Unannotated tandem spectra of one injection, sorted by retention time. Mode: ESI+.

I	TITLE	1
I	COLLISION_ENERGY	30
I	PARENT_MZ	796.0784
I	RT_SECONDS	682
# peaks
m=86.0963 h=3
m=124.9996 h=2
m=184.0734 h=100

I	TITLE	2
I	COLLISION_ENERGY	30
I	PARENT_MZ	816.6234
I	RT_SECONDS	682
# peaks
m=184.0734 h=100
m=320.9126 h=28
m=613.6389 h=29
m=627.0609 h=31

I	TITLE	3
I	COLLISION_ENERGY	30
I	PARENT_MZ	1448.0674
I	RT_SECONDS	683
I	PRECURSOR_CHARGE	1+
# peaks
m=184.0730 h=100
m=446.4645 h=10
m=783.7172 h=10
m=876.8145 h=10

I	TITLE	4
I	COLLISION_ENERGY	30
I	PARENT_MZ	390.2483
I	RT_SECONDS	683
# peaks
m=90.6851 h=23
m=114.9564 h=21
m=117.2448 h=20
m=149.0235 h=100
m=174.6995 h=19
m=241.4079 h=18
m=297.6513 h=18
m=315.5551 h=19
m=378.5866 h=19

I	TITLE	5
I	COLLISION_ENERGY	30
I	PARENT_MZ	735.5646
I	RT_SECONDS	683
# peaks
m=92.9147 h=100
m=112.8821 h=83
m=304.7999 h=84
m=445.5150 h=83

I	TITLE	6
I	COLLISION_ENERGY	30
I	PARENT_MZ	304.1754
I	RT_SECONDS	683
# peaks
m=58.2917 h=86
m=77.4789 h=91
m=130.3862 h=89
m=135.0855 h=98
m=169.5479 h=86
m=181.8803 h=100
m=213.1045 h=85
m=226.4830 h=91

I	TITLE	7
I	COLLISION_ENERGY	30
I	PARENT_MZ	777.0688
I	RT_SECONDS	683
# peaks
m=86.0962 h=13
m=89.0589 h=7
m=146.9820 h=23
m=184.0732 h=100
m=603.5391 h=9
m=623.4987 h=9

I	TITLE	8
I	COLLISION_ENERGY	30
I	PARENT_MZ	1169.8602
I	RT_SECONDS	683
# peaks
m=142.8341 h=12
m=146.9818 h=18
m=184.0733 h=100
m=185.0767 h=18
m=807.5817 h=14

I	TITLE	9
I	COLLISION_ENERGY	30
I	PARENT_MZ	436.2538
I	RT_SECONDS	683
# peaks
m=58.9837 h=92
m=64.2108 h=98
m=67.4328 h=96
m=112.4819 h=100

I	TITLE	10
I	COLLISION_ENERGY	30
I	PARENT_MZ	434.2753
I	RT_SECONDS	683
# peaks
m=51.9760 h=90
m=78.1503 h=85
m=96.1281 h=93
m=128.9365 h=100

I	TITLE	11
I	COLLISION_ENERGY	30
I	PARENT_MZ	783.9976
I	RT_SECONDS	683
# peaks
m=86.0962 h=2
m=124.9998 h=1
m=184.0733 h=100

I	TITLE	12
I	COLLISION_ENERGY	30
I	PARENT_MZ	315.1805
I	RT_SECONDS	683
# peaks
m=53.4586 h=79
m=61.6951 h=100

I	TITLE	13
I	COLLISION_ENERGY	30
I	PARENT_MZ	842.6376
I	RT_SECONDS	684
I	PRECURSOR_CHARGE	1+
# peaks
m=125.0004 h=1
m=184.0731 h=100
m=216.1420 h=1
m=551.2368 h=1
m=630.0137 h=1
m=659.5043 h=1
m=783.4896 h=1
m=784.5807 h=6

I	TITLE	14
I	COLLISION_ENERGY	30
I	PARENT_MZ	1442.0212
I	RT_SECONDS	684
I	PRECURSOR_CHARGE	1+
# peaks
m=184.0746 h=17
m=327.2886 h=28
m=549.4848 h=93
m=611.5054 h=100
m=619.1052 h=20

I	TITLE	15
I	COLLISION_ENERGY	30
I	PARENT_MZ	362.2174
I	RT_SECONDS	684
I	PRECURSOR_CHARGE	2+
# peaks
m=184.6585 h=81
m=458.1273 h=90
m=466.6725 h=100

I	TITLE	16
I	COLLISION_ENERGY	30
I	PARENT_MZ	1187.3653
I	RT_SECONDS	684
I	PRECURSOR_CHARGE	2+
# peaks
m=184.0730 h=100
m=305.1689 h=5
m=502.3326 h=13
m=503.3308 h=6
m=504.3441 h=13
m=623.4974 h=20
m=747.4921 h=9
m=772.6141 h=7
m=784.5812 h=12
m=806.5651 h=20
m=807.5665 h=12

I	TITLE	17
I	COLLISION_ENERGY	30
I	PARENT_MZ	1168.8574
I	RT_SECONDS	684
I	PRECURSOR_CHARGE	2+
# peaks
m=184.0731 h=100
m=464.3112 h=7
m=502.3285 h=7
m=504.3522 h=6
m=585.4824 h=7
m=623.5057 h=9
m=746.5590 h=6
m=747.5004 h=8
m=768.5517 h=13
m=806.5651 h=11
m=807.5789 h=7

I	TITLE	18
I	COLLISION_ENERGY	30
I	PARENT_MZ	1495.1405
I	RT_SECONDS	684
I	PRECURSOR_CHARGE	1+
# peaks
m=184.0731 h=100
m=185.0765 h=17
m=186.0786 h=5
m=261.1342 h=2
m=623.4996 h=4
m=746.5632 h=2
m=747.5733 h=6
m=748.5738 h=5
m=806.5754 h=3
m=1423.7808 h=2

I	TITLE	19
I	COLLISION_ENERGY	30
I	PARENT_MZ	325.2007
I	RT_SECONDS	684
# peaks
m=54.7264 h=85
m=59.5169 h=86
m=79.3377 h=72
m=118.3461 h=84
m=151.1483 h=100
m=151.7405 h=85
m=191.8221 h=78
m=292.5695 h=88

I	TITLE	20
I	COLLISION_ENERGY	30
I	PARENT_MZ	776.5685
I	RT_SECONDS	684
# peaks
m=86.0963 h=14
m=146.9817 h=18
m=184.0730 h=100
m=366.4324 h=5
m=504.3404 h=6
m=523.5087 h=5
m=603.5338 h=17
m=623.5015 h=7
m=747.4980 h=7

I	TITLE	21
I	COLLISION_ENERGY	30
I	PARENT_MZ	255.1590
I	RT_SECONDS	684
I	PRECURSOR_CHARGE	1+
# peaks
m=51.2417 h=86
m=52.2788 h=83
m=64.4554 h=92
m=75.6107 h=85
m=78.8422 h=81
m=95.9529 h=100
m=100.6762 h=81
m=179.0006 h=89

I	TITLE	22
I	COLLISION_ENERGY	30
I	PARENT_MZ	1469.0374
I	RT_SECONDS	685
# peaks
m=184.0736 h=100
m=185.0752 h=32
m=216.9545 h=40
m=476.3979 h=43
m=1235.8170 h=39

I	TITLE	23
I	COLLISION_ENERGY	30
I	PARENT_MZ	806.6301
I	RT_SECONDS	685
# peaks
m=86.0962 h=24
m=93.0697 h=1
m=95.0854 h=4
m=97.1008 h=2
m=107.0852 h=1
m=109.1008 h=3
m=121.1009 h=3
m=123.1164 h=1
m=131.0854 h=1
m=135.1169 h=2
m=137.1325 h=1
m=146.9816 h=100
m=149.1324 h=1
m=170.0576 h=4
m=184.0729 h=12
m=263.2368 h=1
m=265.2527 h=2
m=353.3062 h=5
m=465.2369 h=4
m=467.2499 h=2
m=601.5191 h=28
m=602.5211 h=2
m=623.5004 h=87
m=623.6015 h=2
m=624.5046 h=11
m=637.5181 h=9
m=747.4935 h=35
m=748.4932 h=4

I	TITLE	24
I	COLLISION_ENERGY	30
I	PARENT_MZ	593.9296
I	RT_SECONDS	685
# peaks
m=81.0498 h=78
m=130.6375 h=84
m=139.7255 h=84
m=159.5069 h=77
m=160.7867 h=82
m=210.6654 h=79
m=362.8049 h=87
m=409.7571 h=100

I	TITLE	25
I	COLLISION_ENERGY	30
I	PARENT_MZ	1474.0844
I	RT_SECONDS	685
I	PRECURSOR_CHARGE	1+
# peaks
m=184.0731 h=100
m=185.0764 h=6
m=784.5870 h=5
m=785.5903 h=4
m=912.3850 h=1

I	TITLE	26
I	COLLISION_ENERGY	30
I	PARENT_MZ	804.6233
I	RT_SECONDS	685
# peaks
m=86.0967 h=4
m=159.1587 h=3
m=184.0731 h=100
m=502.3316 h=3
m=746.5649 h=7

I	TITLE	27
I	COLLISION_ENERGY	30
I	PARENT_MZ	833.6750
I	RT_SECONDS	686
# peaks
m=130.9431 h=1
m=184.0731 h=100
m=345.3450 h=1
m=514.1546 h=1
m=711.6439 h=1

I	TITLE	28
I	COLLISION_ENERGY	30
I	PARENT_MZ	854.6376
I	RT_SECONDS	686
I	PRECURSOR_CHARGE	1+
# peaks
m=112.6163 h=8
m=136.8636 h=8
m=184.0730 h=100
m=796.6003 h=8

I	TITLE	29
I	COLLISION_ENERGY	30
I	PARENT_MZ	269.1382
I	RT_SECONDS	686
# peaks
m=53.7447 h=93
m=54.9968 h=90
m=55.5006 h=86
m=61.6930 h=96
m=126.4576 h=99
m=200.7439 h=100
m=224.2695 h=91

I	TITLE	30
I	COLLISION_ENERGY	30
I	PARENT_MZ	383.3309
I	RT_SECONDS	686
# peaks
m=55.6755 h=34
m=118.1857 h=32
m=127.9835 h=32
m=158.5344 h=30
m=283.7211 h=35
m=383.3346 h=100

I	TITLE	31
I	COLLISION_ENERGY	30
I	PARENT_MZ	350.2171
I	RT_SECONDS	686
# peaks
m=95.0598 h=84
m=294.8049 h=100
m=322.6445 h=92

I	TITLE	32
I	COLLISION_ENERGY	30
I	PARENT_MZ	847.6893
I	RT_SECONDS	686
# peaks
m=141.3253 h=70
m=167.2687 h=58
m=184.0749 h=100
m=607.6951 h=55

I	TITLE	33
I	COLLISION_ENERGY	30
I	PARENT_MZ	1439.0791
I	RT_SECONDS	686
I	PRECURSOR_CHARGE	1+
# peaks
m=167.1591 h=17
m=184.0734 h=100
m=251.6453 h=15
m=794.4741 h=15

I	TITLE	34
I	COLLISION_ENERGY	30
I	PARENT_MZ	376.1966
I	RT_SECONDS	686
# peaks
m=101.0595 h=100
m=272.7536 h=89

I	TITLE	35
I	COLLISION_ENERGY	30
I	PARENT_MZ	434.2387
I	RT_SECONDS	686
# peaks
m=54.8564 h=97
m=56.2714 h=99
m=58.1477 h=90
m=70.0622 h=94
m=72.6813 h=89
m=73.3447 h=85
m=89.7216 h=84
m=90.5921 h=85
m=208.6572 h=100
m=220.3140 h=93

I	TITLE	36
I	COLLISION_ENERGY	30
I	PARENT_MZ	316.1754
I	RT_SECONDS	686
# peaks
m=52.8389 h=100
m=78.7358 h=87
m=81.2447 h=84
m=119.7591 h=89
m=157.7038 h=96
m=179.7611 h=82
m=197.9801 h=90

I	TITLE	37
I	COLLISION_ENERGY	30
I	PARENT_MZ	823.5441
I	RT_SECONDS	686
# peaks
m=86.0964 h=4
m=124.9996 h=2
m=184.0732 h=100
m=185.0766 h=9

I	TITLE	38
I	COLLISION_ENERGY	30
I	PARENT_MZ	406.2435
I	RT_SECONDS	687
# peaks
m=64.2483 h=83
m=68.8430 h=79
m=172.3737 h=82
m=189.7421 h=100
m=349.3548 h=90

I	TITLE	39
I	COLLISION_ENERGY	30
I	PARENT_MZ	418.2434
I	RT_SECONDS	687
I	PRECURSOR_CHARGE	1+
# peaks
m=82.3411 h=68
m=231.2970 h=100

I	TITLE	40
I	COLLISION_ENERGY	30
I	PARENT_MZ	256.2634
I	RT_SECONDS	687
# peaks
m=129.8975 h=17
m=161.1199 h=16
m=194.0434 h=18
m=256.2638 h=100

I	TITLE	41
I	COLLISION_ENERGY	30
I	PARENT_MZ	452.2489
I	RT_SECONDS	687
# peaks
m=50.9166 h=51
m=63.9532 h=57
m=89.0599 h=71
m=131.0780 h=54
m=133.0861 h=100
m=220.8803 h=54
m=429.1482 h=49

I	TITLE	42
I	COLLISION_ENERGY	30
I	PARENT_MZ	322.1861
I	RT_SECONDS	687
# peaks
m=53.9980 h=99
m=95.3755 h=95
m=122.6584 h=100
m=137.5335 h=100

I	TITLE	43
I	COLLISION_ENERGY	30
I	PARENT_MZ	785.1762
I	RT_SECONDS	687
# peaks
m=86.0963 h=3
m=124.9997 h=2
m=184.0734 h=100
m=185.0765 h=4

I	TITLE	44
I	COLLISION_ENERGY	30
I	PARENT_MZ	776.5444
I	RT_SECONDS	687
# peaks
m=86.0964 h=9
m=146.9818 h=17
m=163.9004 h=7
m=184.0731 h=100
m=467.1064 h=6
m=603.5330 h=29
m=680.3969 h=6
m=768.5572 h=9

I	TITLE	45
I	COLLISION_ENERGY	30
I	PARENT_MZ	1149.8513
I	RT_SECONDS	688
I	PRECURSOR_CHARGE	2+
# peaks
m=184.0736 h=100
m=457.4166 h=32
m=515.1705 h=37
m=1366.6628 h=34

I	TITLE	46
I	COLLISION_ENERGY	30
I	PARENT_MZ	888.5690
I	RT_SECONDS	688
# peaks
m=146.9822 h=69
m=623.5001 h=100
m=747.4915 h=83
m=749.4228 h=29
m=806.5742 h=82
m=835.9410 h=26

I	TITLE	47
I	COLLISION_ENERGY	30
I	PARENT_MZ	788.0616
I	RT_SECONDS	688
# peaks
m=86.0963 h=5
m=124.9996 h=2
m=146.9817 h=2
m=184.0732 h=100
m=185.0766 h=38
m=186.0776 h=27
m=187.0811 h=4

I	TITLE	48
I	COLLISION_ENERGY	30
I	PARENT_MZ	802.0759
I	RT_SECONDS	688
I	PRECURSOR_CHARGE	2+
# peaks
m=184.0727 h=100
m=271.1223 h=13
m=313.4171 h=17
m=484.9272 h=15
m=603.5443 h=15
m=660.5072 h=17

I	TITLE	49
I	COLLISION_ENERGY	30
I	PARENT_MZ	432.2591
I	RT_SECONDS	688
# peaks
m=88.1120 h=100
m=121.5181 h=56
m=181.2153 h=60
m=259.7719 h=58
m=266.4488 h=53

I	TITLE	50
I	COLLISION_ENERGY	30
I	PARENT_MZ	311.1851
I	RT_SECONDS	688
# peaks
m=69.0702 h=100
m=82.9158 h=72
m=85.1144 h=67
m=226.1869 h=80

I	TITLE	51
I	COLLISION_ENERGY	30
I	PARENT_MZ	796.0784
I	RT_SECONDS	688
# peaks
m=86.0962 h=3
m=124.9994 h=2
m=184.0732 h=100
m=626.5224 h=1

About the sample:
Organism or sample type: Caenorhabditis elegans
Instrument: Thermo Orbitrap ID-X Tribrid
Method: positive mode lipidomics, C18
Medium: NGM plates with OP50, 51 mM NaCl
Material: whole worms (day 1 adults)
Time: day 1 adult
Genotype: wild type
Run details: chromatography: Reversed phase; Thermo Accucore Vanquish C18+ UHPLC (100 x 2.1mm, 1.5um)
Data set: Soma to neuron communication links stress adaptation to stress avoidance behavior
